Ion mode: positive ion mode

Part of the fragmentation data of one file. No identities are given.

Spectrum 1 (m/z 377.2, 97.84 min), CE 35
169.9 39.8 | 234.0 30.5 | 247.0 23.2 | 291.4 23.0 | 301.2 38.3 | 302.8 23.1 | 304.1 22.1 | 305.2 32.4 | 306.1 17.4 | 308.7 19.3 | 315.2 16.8 | 318.3 21.2 | 319.4 26.0 | 321.4 28.2 | 330.9 23.8 | 333.2 70.1 | 334.0 26.7 | 335.0 24.3 | 335.8 21.9 | 338.9 17.7 | 350.0 31.3 | 353.9 47.6 | 358.4 100.0 | 359.3 83.1 | 360.0 48.6 | 365.1 44.3 | 367.7 16.5 | 373.5 36.1

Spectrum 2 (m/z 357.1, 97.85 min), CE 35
170.9 8.7 | 230.1 13.2 | 253.1 8.2 | 267.0 10.5 | 269.1 40.4 | 271.1 14.1 | 282.9 13.1 | 284.9 32.6 | 286.0 28.7 | 287.1 100.0 | 296.9 23.4 | 300.4 10.7 | 301.2 10.3 | 312.9 23.7 | 314.0 9.5 | 315.5 12.8 | 316.5 11.8 | 318.8 8.4 | 322.9 7.9 | 333.8 9.8 | 338.2 30.2 | 339.1 37.0 | 340.0 8.6 | 341.3 12.8 | 346.4 9.6 | 348.1 9.1 | 352.5 12.7 | 356.7 52.9

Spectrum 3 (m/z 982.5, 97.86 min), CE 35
447.4 7.6 | 457.1 8.5 | 508.5 14.6 | 516.4 8.1 | 538.7 6.8 | 571.0 13.0 | 640.8 10.7 | 643.6 15.1 | 669.4 19.3 | 757.5 11.7 | 764.0 8.5 | 766.3 10.0 | 783.5 20.4 | 798.3 13.1 | 823.0 6.7 | 858.4 6.6 | 891.0 8.7 | 892.3 9.8 | 909.0 15.6 | 916.1 18.2 | 917.7 20.9 | 920.6 15.9 | 938.3 17.3 | 945.3 7.6 | 962.6 30.2 | 964.9 29.9 | 967.3 100.0 | 968.1 12.4

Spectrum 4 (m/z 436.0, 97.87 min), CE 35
187.0 25.1 | 264.0 29.4 | 275.1 29.2 | 288.0 60.3 | 298.3 38.5 | 299.2 55.2 | 304.3 41.0 | 317.2 49.9 | 318.4 28.4 | 323.1 30.7 | 331.9 31.5 | 345.9 95.9 | 363.1 28.3 | 375.2 28.3 | 376.8 33.9 | 377.5 24.1 | 391.9 46.6 | 393.1 29.3 | 394.9 37.4 | 397.1 43.4 | 407.9 43.1 | 412.5 50.8 | 417.4 100.0 | 418.3 67.6 | 426.2 30.6 | 427.0 85.7 | 435.6 31.7 | 436.3 30.3

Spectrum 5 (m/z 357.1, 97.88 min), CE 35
208.9 9.4 | 267.2 9.5 | 269.0 32.2 | 271.1 13.3 | 282.8 9.9 | 284.1 21.6 | 285.1 36.1 | 286.1 32.3 | 287.0 100.0 | 295.1 9.3 | 296.8 34.6 | 298.0 8.8 | 301.1 14.1 | 310.9 9.3 | 313.1 26.1 | 314.2 12.2 | 316.0 9.3 | 330.8 9.4 | 338.2 32.0 | 339.3 42.5 | 340.1 10.7 | 341.2 19.4 | 345.3 11.9 | 346.7 13.7 | 347.8 17.8 | 353.7 13.1 | 355.5 16.4 | 356.9 53.6

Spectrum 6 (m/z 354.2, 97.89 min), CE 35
149.0 8.8 | 191.0 18.1 | 209.0 9.3 | 264.0 18.4 | 266.0 7.9 | 279.8 11.1 | 283.4 14.3 | 285.0 34.4 | 292.1 13.5 | 294.0 18.1 | 294.8 11.7 | 296.5 9.3 | 301.0 7.9 | 310.3 31.4 | 311.1 8.0 | 313.1 35.2 | 325.7 7.7 | 326.9 11.2 | 328.9 7.8 | 330.8 31.8 | 331.9 9.1 | 335.3 8.3 | 336.1 100.0 | 337.1 57.4 | 339.1 17.2 | 342.5 9.1 | 344.8 33.7 | 353.9 69.3

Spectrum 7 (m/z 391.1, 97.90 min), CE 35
191.0 10.6 | 263.4 16.6 | 271.2 12.3 | 273.1 12.4 | 274.0 17.6 | 275.0 10.4 | 298.8 11.9 | 301.0 10.7 | 316.3 22.1 | 317.8 32.9 | 319.2 12.5 | 326.6 11.4 | 330.5 30.9 | 332.5 17.2 | 333.3 28.5 | 334.2 21.5 | 337.1 10.9 | 346.9 44.9 | 348.1 23.3 | 350.0 20.6 | 363.5 19.5 | 366.9 15.0 | 367.8 39.9 | 372.2 34.4 | 373.3 100.0 | 374.3 18.1 | 381.9 32.2 | 390.9 38.2

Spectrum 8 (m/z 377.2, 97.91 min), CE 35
123.0 14.0 | 230.2 16.0 | 234.3 15.7 | 249.0 17.0 | 258.9 26.6 | 295.4 33.9 | 305.1 15.4 | 306.2 23.9 | 309.0 15.0 | 313.2 33.6 | 317.7 17.6 | 319.2 28.5 | 321.2 14.0 | 322.9 18.5 | 331.9 18.2 | 333.0 52.9 | 334.3 43.7 | 335.1 17.1 | 336.7 14.8 | 350.4 35.9 | 353.8 56.3 | 357.0 14.0 | 358.5 38.2 | 359.2 100.0 | 359.9 39.0 | 368.0 23.2 | 371.7 14.8 | 376.8 40.9

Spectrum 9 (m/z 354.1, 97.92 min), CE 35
187.3 9.8 | 199.1 14.9 | 209.3 10.7 | 236.0 9.9 | 264.1 18.9 | 265.7 10.4 | 280.0 16.7 | 282.1 23.4 | 283.3 48.0 | 293.8 18.0 | 295.0 11.4 | 297.6 11.5 | 300.1 19.3 | 310.2 46.9 | 311.2 11.0 | 312.2 8.9 | 312.9 18.4 | 326.0 13.1 | 326.9 9.4 | 330.4 8.7 | 331.0 14.4 | 335.3 100.0 | 336.3 84.2 | 337.2 26.2 | 339.0 19.8 | 341.8 9.0 | 344.8 15.6 | 353.9 21.6

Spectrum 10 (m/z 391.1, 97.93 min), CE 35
251.0 25.4 | 261.9 23.3 | 262.7 23.6 | 275.0 71.2 | 300.9 24.3 | 305.1 19.6 | 316.7 38.6 | 323.0 32.1 | 329.1 20.0 | 331.3 26.5 | 333.3 25.2 | 345.7 37.4 | 347.0 98.2 | 348.0 45.8 | 349.3 27.3 | 350.0 29.0 | 363.2 34.1 | 365.3 24.2 | 367.2 48.1 | 367.9 35.5 | 370.4 33.2 | 372.4 90.7 | 373.3 100.0 | 374.3 23.5 | 376.1 20.9 | 381.2 19.6 | 382.2 60.7 | 385.7 67.9

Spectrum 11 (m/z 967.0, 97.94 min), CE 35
306.9 7.3 | 381.3 14.3 | 459.9 7.8 | 473.5 17.8 | 588.5 34.9 | 589.5 11.2 | 621.8 9.7 | 686.4 10.4 | 703.5 9.1 | 742.2 8.8 | 742.8 7.6 | 750.6 8.9 | 759.5 15.4 | 776.7 13.0 | 796.4 50.0 | 811.8 9.1 | 816.0 17.3 | 817.6 12.4 | 828.6 39.9 | 834.4 100.0 | 880.2 12.6 | 895.4 10.8 | 896.3 7.3 | 901.1 67.0 | 923.8 33.5 | 949.5 23.5 | 952.3 29.8 | 955.2 9.0

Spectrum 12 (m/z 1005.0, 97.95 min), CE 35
327.1 13.6 | 440.1 11.8 | 443.4 15.3 | 460.9 21.3 | 552.9 22.5 | 555.0 18.4 | 588.8 30.3 | 641.6 13.6 | 686.5 33.7 | 688.4 14.0 | 692.7 11.6 | 712.3 20.0 | 746.6 10.3 | 765.4 12.3 | 766.1 10.9 | 768.5 26.0 | 783.6 9.9 | 796.4 11.0 | 801.5 21.4 | 802.9 12.8 | 834.3 23.8 | 875.5 28.7 | 917.0 13.3 | 941.1 13.7 | 986.4 100.0 | 987.4 13.4 | 990.7 51.0 | 993.2 24.0
